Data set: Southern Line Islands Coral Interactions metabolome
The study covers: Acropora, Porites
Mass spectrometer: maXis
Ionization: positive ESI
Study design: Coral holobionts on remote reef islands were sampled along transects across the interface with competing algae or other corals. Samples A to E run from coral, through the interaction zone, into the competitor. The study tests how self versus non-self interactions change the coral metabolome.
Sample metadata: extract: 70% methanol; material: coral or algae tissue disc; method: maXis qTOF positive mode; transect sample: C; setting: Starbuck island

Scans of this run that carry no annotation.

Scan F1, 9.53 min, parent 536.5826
149.135(13.9)
182.046(11.8)
235.125(14.9)
467.254(12.2)
469.360(12.8)
479.370(13.7)
492.547(16.8)
495.262(11.8)
534.408(15.8)
536.576(100.0)

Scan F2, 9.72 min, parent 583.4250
151.076(7.3)
161.060(5.1)
179.070(13.0)
180.075(4.9)
189.056(5.9)
197.080(8.9)
207.064(17.1)
208.067(5.9)
225.076(100.0)
226.079(11.0)

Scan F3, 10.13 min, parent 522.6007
123.114(12.4)
282.311(6.2)
407.281(6.6)
480.514(6.8)
519.323(6.8)
519.401(7.4)
519.570(10.8)
519.847(7.1)
520.567(13.6)
522.595(100.0)

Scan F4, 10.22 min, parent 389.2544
149.021(6.0)
165.049(6.3)
181.107(7.6)
184.892(5.7)
241.844(5.7)
251.124(5.9)
251.168(7.3)
252.128(5.9)
387.232(12.8)
389.249(100.0)

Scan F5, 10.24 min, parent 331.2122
91.056(12.1)
119.088(13.5)
121.060(12.5)
185.098(12.8)
201.136(14.1)
243.170(15.1)
261.109(18.9)
273.136(19.5)
285.165(14.1)
331.210(100.0)

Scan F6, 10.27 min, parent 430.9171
155.921(12.4)
158.963(100.0)
163.150(12.9)
165.093(18.3)
263.159(14.2)
294.148(12.9)
303.197(18.3)
373.246(20.1)
429.268(19.6)
429.328(13.4)

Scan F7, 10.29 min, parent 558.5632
237.147(55.4)
263.166(52.4)
501.388(80.6)
520.431(52.4)
555.460(100.0)
555.858(62.1)
556.365(61.1)
556.465(88.3)
556.872(62.1)
558.556(55.4)

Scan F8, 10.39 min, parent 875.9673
117.096(3.4)
215.142(4.3)
277.856(3.3)
494.565(100.0)
495.569(47.0)
496.569(6.2)
603.496(3.4)
647.454(6.6)
648.445(3.4)
873.571(14.0)

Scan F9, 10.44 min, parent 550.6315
151.149(8.6)
254.283(15.7)
265.171(7.3)
333.001(7.7)
423.196(8.0)
434.386(8.0)
449.228(10.8)
465.325(7.1)
547.360(8.6)
550.625(100.0)

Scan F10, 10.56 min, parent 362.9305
155.928(18.1)
158.964(45.7)
209.078(16.7)
226.952(31.2)
253.128(16.7)
304.118(21.0)
305.209(19.6)
361.199(52.9)
361.239(100.0)
361.267(48.6)

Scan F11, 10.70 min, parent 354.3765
102.093(17.9)
121.099(20.2)
123.039(19.4)
123.079(17.1)
123.125(19.8)
221.077(17.5)
226.247(26.6)
284.298(25.0)
352.309(17.5)
354.373(100.0)

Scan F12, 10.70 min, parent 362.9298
90.980(16.4)
135.840(18.1)
158.966(100.0)
165.152(16.4)
195.100(19.7)
242.287(17.8)
264.180(21.1)
361.167(23.4)
361.228(57.2)
361.272(58.9)

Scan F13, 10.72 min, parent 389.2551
175.146(12.3)
247.144(12.6)
257.159(11.2)
276.117(10.7)
277.180(11.2)
319.217(12.1)
329.218(15.3)
387.232(19.5)
387.288(14.0)
389.251(100.0)

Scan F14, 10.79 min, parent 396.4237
144.138(7.1)
154.164(4.7)
163.076(5.3)
172.170(100.0)
173.175(18.2)
184.944(5.6)
186.185(9.7)
244.136(5.1)
286.322(4.9)
396.418(90.9)

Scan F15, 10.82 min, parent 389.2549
179.154(100.0)
197.121(65.1)
239.728(65.1)
291.023(56.0)
303.170(53.0)
331.267(71.2)
332.188(53.0)
333.277(53.0)
342.195(71.2)
387.238(56.0)

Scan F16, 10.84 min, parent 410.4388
113.059(21.8)
158.155(35.0)
165.088(19.5)
173.064(25.5)
176.166(19.1)
206.044(21.8)
256.263(23.6)
272.300(21.8)
304.305(20.9)
410.433(100.0)

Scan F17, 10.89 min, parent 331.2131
53.030(20.6)
91.058(17.2)
124.123(17.9)
125.101(16.4)
165.131(18.3)
167.145(18.3)
212.012(17.9)
237.186(16.4)
329.300(16.8)
331.210(100.0)

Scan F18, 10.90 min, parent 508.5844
254.247(4.1)
254.281(3.9)
256.263(3.1)
282.312(3.4)
284.294(3.2)
505.337(6.6)
505.438(4.2)
506.339(6.6)
506.564(6.0)
508.579(100.0)

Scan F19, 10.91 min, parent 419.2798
147.039(49.0)
165.093(51.0)
200.099(81.7)
223.093(52.9)
249.150(47.1)
357.212(48.1)
361.276(63.5)
417.228(73.1)
417.259(100.0)
417.302(73.1)

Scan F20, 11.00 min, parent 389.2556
149.024(14.3)
173.082(8.4)
235.125(8.6)
277.179(8.1)
297.178(17.4)
319.226(8.2)
328.917(9.8)
361.245(8.6)
387.243(27.0)
389.250(100.0)

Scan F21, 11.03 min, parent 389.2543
134.035(7.3)
149.023(11.2)
155.109(9.9)
253.136(7.3)
277.143(8.2)
333.161(7.0)
335.148(7.4)
345.202(8.8)
387.235(15.5)
389.249(100.0)

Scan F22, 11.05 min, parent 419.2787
142.057(23.0)
167.035(15.5)
229.088(15.7)
372.226(15.7)
375.246(21.0)
416.370(15.5)
417.263(20.7)
417.293(19.5)
417.332(32.9)
419.276(100.0)

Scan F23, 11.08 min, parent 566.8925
100.090(11.0)
119.088(13.7)
158.964(50.1)
226.952(100.0)
282.316(22.6)
353.124(11.2)
563.384(37.4)
564.376(27.5)
565.300(15.6)
565.358(24.1)

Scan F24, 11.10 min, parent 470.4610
116.070(72.7)
123.136(22.3)
172.114(56.4)
280.292(24.7)
298.309(39.5)
340.319(100.0)
358.333(73.3)
359.339(36.8)
467.538(42.6)
467.804(28.4)

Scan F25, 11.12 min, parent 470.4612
116.053(51.9)
116.071(100.0)
172.117(47.4)
231.117(41.7)
268.037(40.4)
280.307(49.4)
340.321(65.4)
341.328(68.0)
358.329(90.4)
467.534(60.3)

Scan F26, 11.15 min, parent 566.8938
158.965(44.9)
197.082(11.0)
226.952(100.0)
260.145(9.9)
282.312(15.9)
381.195(10.0)
563.372(18.2)
564.379(14.4)
565.320(12.9)
565.378(17.2)

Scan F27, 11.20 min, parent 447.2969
107.969(17.7)
333.154(12.7)
337.133(11.3)
361.169(13.2)
389.309(17.9)
405.236(14.1)
445.271(38.8)
445.324(36.7)
445.360(37.4)
447.293(100.0)

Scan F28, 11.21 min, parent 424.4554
172.167(18.5)
207.102(9.4)
228.230(15.4)
237.106(10.2)
257.293(10.9)
267.128(11.8)
267.194(8.5)
296.324(17.8)
310.344(8.5)
424.452(100.0)

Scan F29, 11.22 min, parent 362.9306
90.976(28.7)
97.064(17.9)
158.963(81.0)
201.052(21.1)
226.951(45.2)
241.305(20.1)
303.156(26.9)
361.231(41.6)
361.272(100.0)
361.326(20.1)

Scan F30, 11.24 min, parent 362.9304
158.963(100.0)
203.058(23.2)
207.097(24.2)
226.950(56.1)
261.106(23.2)
303.167(26.1)
345.202(23.2)
361.191(51.2)
361.232(66.2)
361.270(95.7)

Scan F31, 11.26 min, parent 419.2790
78.968(13.6)
123.080(13.1)
209.078(13.9)
285.064(13.9)
293.134(14.2)
334.175(12.6)
375.269(13.6)
416.423(20.2)
417.435(17.8)
419.274(100.0)

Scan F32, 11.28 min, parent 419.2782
123.041(24.7)
171.061(46.6)
331.288(24.7)
359.262(37.9)
361.264(27.4)
401.215(26.9)
417.252(45.2)
417.425(38.8)
417.451(37.5)
419.274(100.0)

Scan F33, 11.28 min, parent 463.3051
70.898(14.8)
112.052(12.2)
199.090(21.8)
349.269(23.6)
461.293(17.8)
461.310(18.0)
461.334(21.4)
461.344(22.1)
461.798(12.4)
463.302(100.0)

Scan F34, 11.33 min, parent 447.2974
153.051(8.6)
221.082(9.4)
249.106(8.6)
261.112(9.1)
380.260(9.3)
445.275(17.5)
445.330(20.4)
445.336(14.7)
445.368(12.0)
447.294(100.0)

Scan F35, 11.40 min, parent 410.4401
140.143(5.9)
158.154(91.0)
159.158(9.8)
172.169(12.8)
186.183(14.6)
187.187(4.1)
308.342(3.0)
345.254(3.0)
349.203(3.0)
410.435(100.0)

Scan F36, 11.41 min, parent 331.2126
175.096(11.0)
193.123(13.0)
195.093(14.7)
231.089(11.0)
240.268(12.7)
257.104(16.0)
270.244(12.0)
313.198(13.0)
329.191(20.7)
331.209(100.0)

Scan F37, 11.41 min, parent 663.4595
226.950(32.5)
495.264(62.5)
551.335(100.0)
552.331(27.1)
553.327(27.6)
607.401(62.5)
608.393(55.1)
659.540(22.6)
661.449(39.1)
663.453(60.5)

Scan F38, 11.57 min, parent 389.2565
120.090(25.1)
149.022(25.6)
181.072(26.1)
182.083(22.2)
239.851(20.3)
323.153(20.8)
325.206(20.3)
331.267(25.6)
341.194(22.7)
387.233(100.0)

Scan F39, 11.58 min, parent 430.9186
158.964(100.0)
189.125(19.1)
193.088(20.7)
215.119(17.9)
226.952(31.5)
247.128(25.1)
303.188(17.9)
315.191(15.9)
327.197(21.5)
429.263(29.1)

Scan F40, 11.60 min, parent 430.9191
158.966(100.0)
184.892(34.0)
226.953(36.7)
231.216(39.3)
303.172(38.0)
360.170(34.0)
385.275(35.3)
429.294(55.3)
429.334(46.7)
429.418(30.7)

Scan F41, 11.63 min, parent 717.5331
242.927(27.5)
243.940(21.6)
362.927(23.1)
379.235(24.4)
649.581(19.7)
713.632(17.2)
714.627(18.4)
715.453(24.1)
715.597(31.9)
717.526(100.0)

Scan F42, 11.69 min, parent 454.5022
226.252(18.5)
227.257(4.4)
230.248(8.1)
254.284(13.5)
258.280(14.7)
282.317(4.5)
413.261(4.2)
436.488(11.4)
437.489(7.0)
454.500(100.0)

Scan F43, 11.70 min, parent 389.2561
159.120(34.9)
220.066(32.0)
223.858(29.7)
255.095(29.7)
276.117(29.1)
306.308(30.8)
314.242(31.4)
331.205(34.9)
341.199(37.2)
387.234(100.0)

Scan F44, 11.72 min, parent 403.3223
206.159(96.0)
221.041(100.0)
285.149(100.0)
316.153(84.0)
331.217(88.0)
345.196(98.0)
363.212(86.0)
387.266(84.0)
401.172(84.0)
403.322(94.0)

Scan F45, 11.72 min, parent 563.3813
158.966(35.3)
226.952(71.5)
254.281(20.9)
282.313(25.1)
284.293(15.6)
321.202(11.5)
454.496(12.1)
510.551(12.5)
561.336(33.5)
563.375(100.0)

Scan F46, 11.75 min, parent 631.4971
158.964(33.3)
226.951(100.0)
515.480(10.4)
628.431(11.3)
628.524(13.5)
628.599(14.6)
629.508(18.5)
629.545(22.6)
629.610(10.4)
631.488(52.5)

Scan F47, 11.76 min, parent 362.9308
158.965(100.0)
226.949(44.1)
293.142(18.9)
293.170(26.9)
293.231(20.3)
305.201(28.7)
360.252(26.9)
361.157(22.0)
361.227(56.3)
361.272(94.8)

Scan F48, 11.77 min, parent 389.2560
137.054(7.8)
149.024(9.6)
176.104(10.1)
184.982(7.7)
220.101(9.0)
317.138(7.7)
334.922(7.7)
343.182(8.0)
387.183(13.2)
389.251(100.0)

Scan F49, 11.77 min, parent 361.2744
123.081(32.5)
158.963(100.0)
168.039(32.5)
239.839(25.3)
271.148(25.9)
275.155(27.7)
290.263(26.5)
301.143(25.3)
345.209(27.7)
359.193(28.3)

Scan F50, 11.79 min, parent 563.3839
158.964(19.6)
226.952(87.1)
277.176(22.7)
282.319(32.6)
284.292(23.8)
465.299(16.5)
560.438(17.8)
561.358(45.5)
561.433(27.9)
563.376(100.0)

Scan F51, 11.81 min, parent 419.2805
148.055(16.3)
153.053(17.3)
221.154(15.7)
347.302(16.0)
371.240(16.3)
396.295(17.6)
404.275(16.3)
417.245(20.8)
417.293(44.6)
419.278(100.0)

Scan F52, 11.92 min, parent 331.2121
175.106(20.3)
193.089(24.9)
222.808(21.8)
246.224(26.9)
268.265(23.4)
269.276(22.3)
275.828(21.3)
319.235(21.3)
329.191(62.5)
331.209(100.0)

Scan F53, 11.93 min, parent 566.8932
123.118(12.6)
158.964(48.3)
226.951(100.0)
227.954(10.8)
233.227(12.9)
254.280(13.3)
282.319(11.5)
511.550(10.8)
564.608(11.8)
565.370(12.1)

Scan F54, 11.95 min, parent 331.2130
132.094(33.3)
135.115(34.3)
212.096(34.3)
212.261(30.5)
235.082(27.8)
237.122(41.7)
241.284(35.2)
247.056(48.1)
261.160(35.2)
329.190(100.0)

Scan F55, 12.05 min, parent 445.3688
193.084(66.4)
223.102(38.5)
331.267(40.6)
337.370(37.8)
373.232(37.1)
387.279(52.4)
443.206(36.4)
443.310(100.0)
443.354(53.1)
445.365(80.5)

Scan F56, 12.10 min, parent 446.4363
174.018(63.8)
186.085(55.0)
188.989(64.9)
219.136(57.2)
301.177(58.2)
305.215(70.3)
415.237(78.1)
429.307(53.9)
443.343(100.0)
446.435(74.8)

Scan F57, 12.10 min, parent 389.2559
123.083(9.8)
146.979(6.5)
167.062(10.9)
239.135(8.1)
261.151(8.7)
263.120(6.4)
281.129(6.5)
321.230(6.6)
329.162(7.3)
389.252(100.0)

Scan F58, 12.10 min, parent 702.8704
226.951(100.0)
277.173(21.7)
360.264(17.1)
362.927(37.5)
430.916(30.1)
699.467(18.7)
699.560(13.2)
699.599(16.7)
700.598(15.3)
700.642(17.6)

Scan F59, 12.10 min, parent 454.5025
193.084(22.4)
194.086(14.7)
226.254(30.5)
251.184(16.1)
255.288(21.9)
353.112(16.3)
436.487(17.7)
452.265(30.7)
452.479(29.6)
454.496(100.0)

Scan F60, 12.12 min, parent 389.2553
305.131(8.5)
318.997(7.7)
327.197(8.0)
327.229(8.0)
330.822(10.4)
331.221(9.9)
332.210(7.8)
341.198(13.5)
387.241(13.7)
389.250(100.0)
